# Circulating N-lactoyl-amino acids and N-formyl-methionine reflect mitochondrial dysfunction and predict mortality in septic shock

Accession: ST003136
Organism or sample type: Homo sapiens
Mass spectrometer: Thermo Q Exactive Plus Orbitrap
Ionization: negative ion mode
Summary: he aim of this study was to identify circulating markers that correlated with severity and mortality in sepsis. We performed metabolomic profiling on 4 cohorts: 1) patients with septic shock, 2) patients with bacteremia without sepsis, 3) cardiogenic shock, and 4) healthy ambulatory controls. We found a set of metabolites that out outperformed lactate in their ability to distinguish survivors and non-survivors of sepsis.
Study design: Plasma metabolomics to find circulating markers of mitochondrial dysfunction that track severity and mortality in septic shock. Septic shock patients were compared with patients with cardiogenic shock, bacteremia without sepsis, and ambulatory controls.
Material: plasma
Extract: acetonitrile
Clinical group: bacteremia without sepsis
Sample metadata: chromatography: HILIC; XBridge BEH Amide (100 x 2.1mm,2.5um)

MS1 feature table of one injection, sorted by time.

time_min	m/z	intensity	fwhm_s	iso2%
4.84	241.988	3.7e5	11	-
4.84	181.952	3.4e5	11	-
4.84	182.114	3.3e5	9	-
4.84	92.928	2.6e5	5	-
4.84	531.109	2.4e5	5	-
4.84	84.951	1.9e5	38	-
4.84	94.925	1.9e5	6	-
4.84	297.949	1.5e5	6	-
4.84	736.131	1.1e5	5	-
4.84	509.127	9.6e4	5	-
4.84	165.023	8.7e4	8	-
4.84	134.047	8.2e4	49	-
4.84	88.988	7.3e4	11	-
4.84	255.965	6.2e4	8	-
4.84	157.050	4.9e4	24	-
4.84	379.069	4.4e4	9	-
4.84	346.038	3.7e4	13	-
4.84	160.911	2.9e4	20	-
4.86	339.092	2.9e5	9	-
4.86	534.050	2.3e5	6	-
4.86	514.137	1.6e5	7	-
4.86	197.082	1.1e5	4	-
4.86	506.152	8.1e4	6	-
4.86	150.056	7.2e4	8	-
4.86	348.070	6.3e4	7	-
4.86	384.047	5.4e4	5	-
4.86	136.007	4.6e4	6	-
4.86	166.013	4.0e4	11	-
4.86	187.098	3.6e4	32	-
4.88	198.075	6.2e5	8	-
4.88	476.025	3.9e5	7	-
4.88	144.067	3.4e5	7	-
4.88	156.053	3.2e5	11	-
4.88	278.981	2.2e5	12	-
4.88	451.103	2.1e5	6	-
4.88	191.020	1.4e5	12	-
4.88	473.085	1.4e5	5	-
4.88	132.868	1.3e5	7	-
4.88	156.064	1.1e5	11	-
4.88	386.987	1.1e5	7	-
4.88	333.057	1.0e5	8	-
4.88	188.093	9.6e4	7	-
4.88	255.133	8.4e4	5	-
4.88	214.049	6.7e4	6	-
4.88	145.014	5.9e4	12	-
4.88	373.043	5.7e4	13	-
4.88	299.968	5.5e4	14	-
4.88	411.031	5.5e4	6	-
4.88	80.965	5.1e4	6	-
4.88	125.036	4.9e4	19	-
4.88	94.005	4.7e4	39	-
4.88	94.030	4.3e4	48	-
4.88	282.034	4.2e4	21	-
4.88	195.906	3.3e4	12	-
4.90	97.041	4.7e5	75	-
4.90	227.961	3.6e5	5	-
4.90	192.029	3.3e5	11	-
4.90	418.001	3.1e5	6	-
4.90	307.047	2.8e5	7	-
4.90	521.033	1.5e5	5	-
4.90	194.906	1.5e5	17	-
4.90	326.109	1.4e5	9	-
4.90	210.038	1.2e5	7	-
4.90	377.097	1.2e5	5	-
4.90	623.022	1.1e5	5	-
4.90	251.018	1.1e5	5	-
4.90	150.017	9.6e4	7	-
4.90	119.976	7.8e4	5	-
4.90	200.986	7.1e4	14	-
4.90	345.002	6.4e4	5	-
4.90	491.999	4.7e4	5	-
4.90	190.072	4.7e4	7	-
4.90	191.108	4.4e4	8	-
4.90	365.089	4.0e4	9	-
4.90	272.063	2.9e4	7	-
4.92	79.957	6.0e5	7	-
4.92	281.067	5.2e5	7	-
4.92	116.112	2.7e5	8	-
4.92	125.007	2.1e5	7	-
4.92	275.032	1.9e5	5	-
4.92	286.978	1.7e5	6	-
4.92	564.997	1.4e5	5	-
4.92	174.077	1.3e5	7	-
4.92	125.004	1.2e5	7	-
4.92	328.963	9.8e4	6	-
4.92	397.116	9.1e4	14	-
4.92	185.994	9.1e4	7	-
4.92	194.057	5.9e4	5	-
4.92	110.036	4.9e4	44	-
4.92	140.961	3.8e4	15	-
4.92	231.006	2.9e4	29	-
4.94	181.966	6.1e5	8	-
4.94	206.010	4.6e5	8	-
4.94	183.963	1.7e5	8	-
4.94	208.985	1.6e5	7	-
4.94	417.155	1.4e5	5	-
4.94	164.000	1.1e5	6	-
4.94	194.026	1.0e5	12	-
4.94	334.095	9.9e4	7	-
4.94	357.110	9.7e4	5	-
4.94	288.014	8.5e4	7	-
4.94	423.175	8.3e4	5	-
4.94	334.137	5.1e4	6	-
4.96	155.002	6.1e5	66	-
4.96	154.087	1.5e5	8	-
4.96	267.110	6.7e4	5	-
4.96	248.150	6.0e4	7	-
4.96	334.081	5.8e4	5	-
4.96	211.098	5.3e4	9	-
4.98	298.160	6.4e5	12	-
4.98	293.069	4.7e5	5	-
4.98	102.056	4.4e5	8	-
4.98	174.105	1.3e5	8	-
4.98	283.030	1.3e5	19	-
4.98	292.073	1.2e5	5	-
4.98	106.041	6.4e4	48	-
4.98	297.157	4.6e4	6	-
4.98	141.022	4.0e4	6	-
5.00	116.973	4.1e5	7	-
5.00	348.103	2.5e5	8	-
5.00	124.002	2.5e5	58	-
5.00	213.114	2.3e5	7	-
5.00	122.025	1.2e5	19	-
5.00	158.119	8.6e4	6	-
5.00	247.093	7.1e4	5	-
5.00	220.971	6.2e4	17	-
5.00	158.989	5.3e4	17	-
5.00	141.072	4.4e4	15	-
5.00	158.939	3.9e4	7	-
5.01	85.005	7.2e5	38	-
5.01	128.072	6.4e5	7	-
5.01	82.954	6.0e5	26	-
5.01	245.043	5.0e5	9	-
5.01	172.098	1.9e5	12	-
5.01	193.018	1.9e5	13	-
5.01	169.062	1.7e5	13	-
5.01	261.029	1.6e5	7	-
5.01	247.041	1.4e5	9	-
5.01	233.039	1.4e5	7	-
5.01	414.074	1.3e5	7	-
5.01	478.224	1.2e5	9	-
5.01	129.092	8.0e4	55	-
5.01	472.204	7.3e4	6	-
5.01	209.067	7.1e4	9	-
5.01	135.045	6.6e4	22	-
5.03	142.051	6.3e5	8	-
5.03	103.004	5.4e5	47	-
5.03	360.097	5.1e5	8	-
5.03	366.118	2.4e5	7	-
5.03	118.918	1.6e5	25	-
5.03	340.125	1.5e5	6	-
5.03	246.088	1.4e5	6	-
5.03	375.141	1.3e5	9	-
5.03	115.053	1.1e5	7	-
5.05	287.052	7.2e5	7	-
5.05	132.030	6.8e5	3	-
5.05	314.119	5.8e5	10	-
5.05	111.020	4.2e5	8	-
5.05	296.135	3.7e5	6	-
5.05	73.020	3.3e5	5	-
5.05	187.073	3.3e5	6	-
5.05	179.046	3.1e5	13	-
5.05	173.093	3.1e5	7	-
5.05	231.099	2.4e5	6	-
5.05	435.136	2.2e5	7	-
5.05	218.093	1.9e5	7	-
5.05	308.135	1.7e5	5	-
5.05	183.040	1.5e5	7	-
5.05	221.071	1.5e5	14	-
5.05	221.090	1.3e5	13	-
5.05	610.120	1.1e5	5	-
5.05	291.027	8.0e4	13	-
5.07	185.057	6.8e5	5	-
5.07	175.072	6.7e5	6	-
5.07	366.151	6.6e5	10	-
5.07	223.020	5.4e5	16	-
5.07	304.071	5.3e5	16	-
5.07	364.161	5.1e5	9	-
5.07	310.091	4.4e5	8	-
5.07	285.083	3.9e5	7	-
5.07	199.098	3.8e5	6	-
5.07	272.098	3.6e5	12	-
5.07	370.181	3.2e5	9	-
5.07	291.103	3.0e5	8	-
5.07	132.067	2.9e5	7	-
5.07	369.121	2.3e5	9	-
5.07	302.155	1.7e5	9	-
5.07	84.009	1.6e5	13	-
5.07	321.080	1.6e5	15	-
5.07	186.077	1.6e5	16	-
5.07	270.092	1.4e5	6	-
5.07	179.044	1.2e5	5	-
5.07	122.028	1.0e5	5	-
5.09	199.084	6.3e5	8	-
5.09	299.098	6.1e5	8	-
5.09	494.739	6.1e5	8	-
5.09	491.729	4.4e5	8	-
5.09	305.119	4.0e5	8	-
5.09	185.066	3.8e5	13	-
5.09	179.067	2.1e5	13	-
5.09	305.023	2.0e5	16	-
5.09	259.013	1.7e5	13	-
5.09	185.087	1.4e5	12	-
5.09	126.028	1.4e5	14	-
5.09	312.669	1.3e5	7	-
5.09	264.073	1.3e5	10	-
5.09	119.078	1.2e5	9	-
5.09	344.135	9.0e4	8	-
5.11	116.972	4.7e5	5	-
5.11	200.986	4.2e5	3	-
5.11	183.089	3.7e5	6	-
5.11	90.010	8.2e4	9	-
5.13	185.083	3.7e5	13	-
5.13	191.056	3.6e5	8	-
5.13	624.339	2.9e5	8	-
5.13	371.126	2.6e5	12	-
5.13	485.167	2.4e5	9	-
5.13	237.092	2.1e5	14	-
5.13	88.040	2.0e5	14	-
5.13	351.036	2.0e5	6	-
5.13	401.076	1.6e5	10	-
5.13	105.047	1.4e5	19	-
5.13	199.007	1.1e5	20	-
5.13	235.020	1.1e5	9	-
5.15	173.057	6.2e5	9	-
5.15	180.067	5.8e5	8	-
5.15	311.110	5.6e5	5	-
5.15	317.130	4.8e5	5	-
5.15	117.019	4.4e5	6	-
5.15	196.073	4.2e5	7	-
5.15	142.020	4.0e5	35	-
5.15	319.115	4.0e5	5	-
5.15	163.061	3.8e5	7	-
5.15	171.066	3.2e5	7	-
5.15	275.108	2.8e5	12	-
5.15	394.135	2.7e5	10	-
5.15	153.059	2.7e5	12	-
5.15	266.140	2.2e5	7	-
5.15	202.120	2.1e5	7	-
5.15	411.128	1.6e5	11	-
5.15	377.146	1.6e5	13	-
5.15	76.028	1.6e5	8	-
5.15	70.994	1.5e5	13	-
5.15	307.084	1.5e5	9	-
5.15	110.025	1.3e5	11	-
5.15	558.211	1.2e5	8	-
5.15	505.147	1.1e5	7	-
5.15	178.044	9.2e4	20	-
5.17	231.082	6.3e5	13	-
5.17	77.016	4.8e5	13	-
5.17	120.057	4.2e5	10	-
5.17	159.077	4.1e5	6	-
5.17	156.027	4.1e5	13	-
5.17	269.088	4.0e5	12	-
5.17	364.137	3.7e5	8	-
5.17	370.156	3.3e5	8	-
5.17	227.079	3.3e5	10	-
5.17	278.118	3.1e5	12	-
5.17	104.062	2.9e5	7	-
5.17	135.048	2.9e5	12	-
5.17	135.024	2.6e5	6	-
5.17	81.035	2.4e5	12	-
5.17	183.061	2.2e5	15	-
5.17	283.103	2.1e5	13	-
5.17	259.077	2.0e5	12	-
5.17	86.052	2.0e5	12	-
5.17	552.191	1.8e5	12	-
5.17	152.056	1.7e5	12	-
5.17	190.054	1.7e5	6	-
5.17	289.124	1.5e5	10	-
5.17	133.014	1.5e5	16	-
5.17	151.059	1.4e5	7	-
5.17	318.113	1.3e5	8	-
5.17	130.041	1.3e5	12	-
5.17	114.992	1.0e5	9	-
5.17	344.654	9.6e4	13	-
5.17	565.229	9.5e4	10	-
5.17	328.107	8.4e4	8	-
5.17	221.014	8.4e4	7	-
5.19	104.035	6.9e5	12	-
5.19	97.030	6.8e5	12	-
5.19	153.017	6.4e5	8	-
5.19	76.040	6.0e5	12	-
5.19	425.142	5.8e5	6	-
5.19	553.189	5.5e5	9	-
5.19	102.046	5.4e5	8	-
5.19	112.017	4.1e5	10	-
5.19	99.045	3.8e5	12	-
5.19	431.161	3.5e5	5	-
5.19	117.033	3.3e5	10	-
5.19	110.045	3.1e5	12	-
5.19	107.035	3.1e5	13	-
5.19	94.039	2.7e5	12	-
5.19	120.045	2.6e5	8	-
5.19	407.096	2.4e5	9	-
5.19	267.079	2.3e5	8	-
5.19	108.030	1.7e5	12	-
5.19	99.028	1.6e5	8	-
5.19	205.052	1.5e5	15	-
5.19	244.155	1.5e5	5	-
5.19	293.176	1.5e5	13	-
5.19	327.101	1.5e5	13	-
5.19	147.030	1.4e5	16	-
5.19	107.042	1.4e5	9	-
5.19	381.150	1.4e5	14	-
5.19	201.038	1.3e5	7	-
5.19	226.057	1.2e5	10	-
5.19	112.040	1.1e5	28	-
5.21	288.140	5.8e5	5	-
5.21	282.084	5.4e5	8	-
5.21	321.114	3.8e5	8	-
5.21	559.209	3.4e5	15	-
5.21	127.001	3.4e5	15	-
5.21	261.059	3.1e5	10	-
5.21	128.005	2.5e5	12	-
5.21	215.068	2.5e5	9	-
5.21	145.062	2.4e5	13	-
5.21	169.070	2.2e5	10	-
5.21	91.059	1.7e5	7	-
5.21	111.009	1.7e5	21	-
5.21	162.041	1.4e5	11	-
5.21	134.036	1.4e5	14	-
5.21	207.051	1.2e5	12	-
5.21	193.035	1.1e5	11	-
5.21	181.009	9.9e4	19	-
5.23	315.093	5.2e5	8	-
5.23	112.986	5.0e5	13	-
5.23	253.057	3.0e5	13	-
5.23	547.169	2.4e5	15	-
5.23	163.025	2.4e5	20	-
5.23	175.025	2.4e5	19	-
5.23	130.051	1.8e5	11	-
5.23	89.053	1.8e5	8	-
5.23	195.089	1.7e5	6	-
5.23	217.108	8.0e4	8	-
5.25	342.120	3.9e5	6	-
5.25	348.141	3.3e5	9	-
5.25	377.586	2.5e5	6	-
5.25	129.019	2.4e5	22	-
5.25	306.549	2.1e5	5	-
5.25	275.054	1.2e5	5	-
5.25	125.036	1.2e5	9	-
5.25	113.036	8.8e4	28	-
5.25	114.934	8.3e4	7	-
5.25	123.008	7.2e4	8	-
5.27	96.021	7.2e5	6	-
5.27	158.082	5.9e5	6	-
5.27	347.085	5.3e5	6	-
5.27	160.089	4.2e5	6	-
5.27	207.956	4.1e5	5	-
5.27	271.006	3.5e5	5	-
5.27	353.105	2.5e5	4	-
5.27	168.981	1.8e5	4	-
5.27	287.089	1.7e5	5	-
5.27	215.010	1.6e5	257	-
5.27	230.103	1.5e5	7	-
5.27	312.823	1.2e5	23	-
5.27	111.031	1.1e5	8	-
5.29	278.981	3.8e5	6	-
5.29	200.986	3.7e5	5	-
5.29	145.014	3.6e5	8	-
5.29	122.000	3.6e5	6	-
5.29	372.042	3.3e5	6	-
5.29	112.999	3.1e5	7	-
5.29	224.980	2.7e5	7	-
5.29	756.179	2.6e5	7	-
5.29	285.002	2.3e5	6	-
5.29	87.020	2.1e5	12	-
5.29	96.960	1.8e5	5	-
5.29	350.061	1.8e5	5	-
5.29	322.083	1.7e5	7	-
5.29	245.043	1.7e5	5	-
5.29	334.845	1.6e5	5	-
5.29	83.764	1.3e5	5	-
5.29	97.005	1.2e5	6	-
5.29	283.141	1.1e5	5	-
5.29	343.995	1.1e5	5	-
5.29	88.988	1.0e5	5	-
5.29	143.071	1.0e5	11	-
5.29	314.102	9.8e4	4	-
5.29	328.103	9.7e4	6	-
5.29	124.040	8.8e4	7	-
5.29	184.013	8.7e4	5	-
5.29	283.030	6.0e4	7	-
5.29	156.001	4.4e4	10	-
5.31	547.042	7.0e5	5	-
5.31	334.042	4.3e5	5	-
5.31	112.986	3.2e5	31	-
5.31	282.941	3.0e5	5	-
5.31	136.892	1.3e5	5	-
5.31	187.098	1.3e5	7	-
5.31	211.028	1.1e5	9	-
5.31	172.025	7.9e4	6	-
5.31	138.020	6.2e4	14	-
5.31	115.015	5.9e4	10	-
5.31	136.991	3.9e4	6	-
5.33	323.079	6.1e5	7	-
5.33	189.003	5.1e5	7	-
5.33	329.099	4.3e5	7	-
5.33	134.895	4.0e5	7	-
